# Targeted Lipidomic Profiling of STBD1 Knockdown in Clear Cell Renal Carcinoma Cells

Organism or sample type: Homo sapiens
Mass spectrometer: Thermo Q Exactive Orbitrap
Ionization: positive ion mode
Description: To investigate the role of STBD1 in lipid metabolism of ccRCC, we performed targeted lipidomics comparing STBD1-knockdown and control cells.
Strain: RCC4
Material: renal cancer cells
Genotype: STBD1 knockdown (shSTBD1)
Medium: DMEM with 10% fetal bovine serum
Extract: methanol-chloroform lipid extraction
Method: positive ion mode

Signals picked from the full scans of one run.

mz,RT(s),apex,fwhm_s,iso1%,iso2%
1075.037,1061,2.5e5,5,-,-
1061.021,1061,1.4e5,6,62,-
1032.987,1061,1.1e5,10,-,-
1101.053,1061,8.3e4,6,-,-
689.644,1061,6.5e4,6,-,-
281.211,1061,2.7e4,207,-,-
310.310,1061,2.1e4,124,-,-
969.883,1063,5.4e5,6,66,-
890.891,1063,2.9e5,6,60,-
1049.021,1063,2.0e5,6,-,-
691.660,1063,1.5e5,6,62,-
1035.004,1063,1.2e5,6,-,-
576.419,1063,4.7e4,207,-,-
664.633,1063,4.3e4,6,-,-
654.677,1063,2.1e4,23,110,-
270.315,1063,2.1e4,69,-,-
1030.974,1064,1.2e5,6,72,-
1004.959,1066,3.0e5,6,63,37
974.949,1066,1.9e5,5,-,-
978.943,1066,1.6e5,6,75,-
578.630,1066,1.4e5,5,65,-
1156.253,1066,7.9e4,5,83,-
788.859,1066,6.3e4,6,-,-
948.932,1067,5.6e5,6,77,-
565.556,1067,1.4e5,6,-,-
1097.021,1067,3.2e4,6,-,-
1044.990,1069,4.7e5,6,75,-
649.650,1069,2.6e5,6,-,-
1071.006,1069,1.3e5,6,80,-
537.525,1069,1.3e5,8,46,-
622.687,1069,1.0e5,8,42,-
627.648,1069,3.4e4,10,70,-
1089.052,1071,3.9e4,5,-,-
1032.989,1074,5.9e4,7,-,-
976.965,1077,2.5e5,7,65,-
1073.021,1077,1.8e5,12,79,-
565.556,1077,9.8e4,7,-,-
636.703,1077,9.0e4,10,39,-
703.697,1077,8.9e4,5,-,-
1047.006,1079,2.8e5,8,76,31
677.682,1079,1.9e5,7,-,-
650.718,1079,1.7e5,7,49,-
537.524,1079,7.8e4,7,-,-
1021.993,1080,1.8e5,10,-,-
599.635,1082,1.3e5,7,95,-
1198.264,1082,6.3e4,7,86,-
664.733,1084,6.8e4,15,49,-
1101.053,1085,1.1e5,10,-,-
1075.037,1087,1.6e5,10,-,-
565.556,1087,6.6e4,8,-,-
678.749,1089,1.3e5,7,52,-
692.765,1089,1.2e5,7,51,-
311.126,1092,2.2e4,175,-,-
1103.065,1096,6.3e4,15,-,-
706.781,1096,3.3e4,13,-,-
720.796,1099,9.8e4,7,-,-
1182.269,1099,9.8e4,5,82,-
734.812,1099,4.7e4,8,54,-
591.638,1101,2.1e5,7,83,-
1198.260,1106,3.9e4,7,-,-
469.405,1107,2.3e4,162,-,-
254.824,1109,5.8e4,172,-,-
762.843,1109,4.6e4,7,-,-
776.859,1109,3.1e4,7,-,-
225.209,1112,3.0e4,188,-,-
372.738,1112,2.8e4,139,-,-
374.735,1112,2.1e4,160,-,-
241.222,1117,3.1e4,170,-,-
804.890,1117,2.1e4,7,-,-
430.697,1124,2.1e4,139,-,-
283.840,1125,3.6e4,183,-,-
239.225,1129,8.7e4,184,-,-
399.757,1129,2.3e4,163,-,-
256.821,1134,6.8e4,172,-,-
253.180,1134,2.1e4,212,-,-
314.779,1140,2.1e4,167,-,-
442.401,1157,3.4e4,132,-,-
562.403,1157,2.4e4,196,-,-
217.107,1159,2.7e4,155,-,-
258.818,1160,3.7e4,170,-,-
718.768,1164,1.2e5,8,115,-
1436.528,1164,6.5e4,10,106,46
281.843,1165,3.3e4,183,-,-
217.045,1188,2.5e4,173,-,-
353.267,1192,8.2e4,168,-,-
659.514,1195,2.4e4,189,-,-
217.107,1198,2.2e4,20,-,-
445.120,1200,2.8e4,40,-,-
264.852,1202,2.8e4,185,-,-
382.301,1203,2.9e4,151,-,-
229.109,1210,2.8e4,150,-,-
266.850,1210,2.6e4,185,-,-
381.298,1211,1.2e5,152,-,-
392.796,1213,2.5e4,186,-,-
350.267,1215,2.7e4,57,-,-
469.393,1215,2.5e4,176,-,-
407.333,1216,4.9e4,89,-,-
455.236,1216,2.9e4,18,-,-
291.872,1216,2.6e4,58,-,-
228.105,1218,2.0e5,144,-,-
615.488,1218,3.7e4,212,-,-
352.910,1218,2.2e4,11,-,-
294.952,1220,5.3e5,19,-,-
250.988,1220,2.2e5,19,-,-
272.970,1220,1.6e5,18,-,-
206.894,1220,5.2e4,206,-,-
265.004,1220,4.6e4,23,-,-
324.077,1220,3.3e4,18,-,-
411.182,1220,2.7e4,19,-,-
338.093,1221,4.0e5,19,9,-
425.198,1221,2.8e5,21,11,-
413.266,1221,5.2e4,95,28,-
410.162,1221,4.2e4,18,-,-
208.891,1221,3.8e4,197,-,-
335.978,1221,3.0e4,19,-,-
310.926,1221,2.2e4,15,-,-
473.265,1223,1.8e5,110,27,6
309.041,1223,4.1e4,19,-,-
685.436,1223,3.9e4,81,-,-
345.898,1223,3.9e4,21,-,-
467.245,1223,3.6e4,21,-,-
400.828,1223,3.3e4,79,-,-
262.050,1223,2.4e4,15,-,-
459.249,1225,5.2e4,122,-,-
455.209,1225,5.0e4,26,-,-
277.910,1225,3.5e4,18,-,-
216.923,1226,2.2e5,97,-,-
218.920,1226,6.3e4,89,-,-
410.856,1226,6.1e4,33,-,-
243.942,1226,5.2e4,49,-,-
342.869,1226,3.8e4,48,-,-
469.224,1226,3.8e4,19,-,-
304.300,1226,3.8e4,15,-,-
485.201,1226,2.2e4,13,-,-
682.806,1228,4.8e4,10,-,-
614.819,1228,4.5e4,10,-,-
546.831,1228,4.4e4,8,-,-
310.009,1228,3.6e4,10,-,-
438.197,1228,2.6e4,49,-,-
284.910,1228,2.6e4,23,-,-
480.841,1228,2.3e4,18,-,-
494.025,1229,5.8e5,5,55,-
987.043,1229,3.9e5,6,70,-
825.765,1229,2.3e5,5,-,-
420.885,1229,1.7e5,14,-,-
352.898,1229,1.6e5,11,-,-
732.746,1229,1.5e5,5,-,-
488.873,1229,1.0e5,13,-,-
295.957,1229,8.6e4,14,-,-
365.106,1229,7.4e4,10,-,-
354.894,1229,5.1e4,13,-,-
242.121,1229,4.4e4,11,-,-
256.300,1229,4.3e4,8,-,-
626.845,1229,4.2e4,13,-,-
750.793,1229,4.2e4,8,-,-
898.797,1229,3.9e4,11,-,-
718.738,1229,3.7e4,14,-,-
465.453,1229,3.5e4,8,-,-
549.861,1229,3.4e4,10,-,-
777.811,1229,3.2e4,13,-,-
443.335,1229,3.0e4,10,-,-
617.848,1229,2.8e4,11,-,-
258.098,1229,2.7e4,16,-,-
413.885,1229,2.7e4,13,-,-
341.268,1229,2.6e4,24,-,-
709.825,1229,2.5e4,15,-,-
537.522,1231,5.7e5,5,29,-
803.783,1231,5.2e5,6,51,-
850.718,1231,4.5e5,5,66,57
750.757,1231,4.4e5,6,-,-
885.859,1231,3.8e5,5,57,-
679.719,1231,3.4e5,6,41,-
402.395,1231,2.8e5,6,-,-
833.829,1231,2.3e5,6,-,-
803.820,1231,2.2e5,6,-,-
836.829,1231,2.0e5,6,44,-
819.778,1231,1.9e5,6,54,-
877.856,1231,1.5e5,6,-,-
624.848,1231,1.5e5,13,-,-
551.502,1231,1.3e5,6,-,-
692.835,1231,1.2e5,13,-,-
807.814,1231,1.2e5,5,-,-
1058.079,1231,1.2e5,6,-,-
968.798,1231,1.2e5,5,44,-
758.759,1231,1.1e5,5,-,-
294.939,1231,1.1e5,14,-,-
556.860,1231,9.6e4,13,-,-
484.495,1231,9.1e4,5,-,-
787.788,1231,8.0e4,6,-,-
266.197,1231,7.7e4,5,-,-
378.900,1231,7.6e4,8,-,-
422.882,1231,7.2e4,13,-,-
242.925,1231,6.8e4,13,-,-
571.462,1231,6.2e4,193,-,-
964.786,1231,5.1e4,13,-,-
446.888,1231,5.1e4,11,-,-
261.131,1231,5.0e4,34,-,-
558.858,1231,4.8e4,11,-,-
822.795,1231,4.7e4,6,-,-
694.832,1231,4.0e4,13,-,-
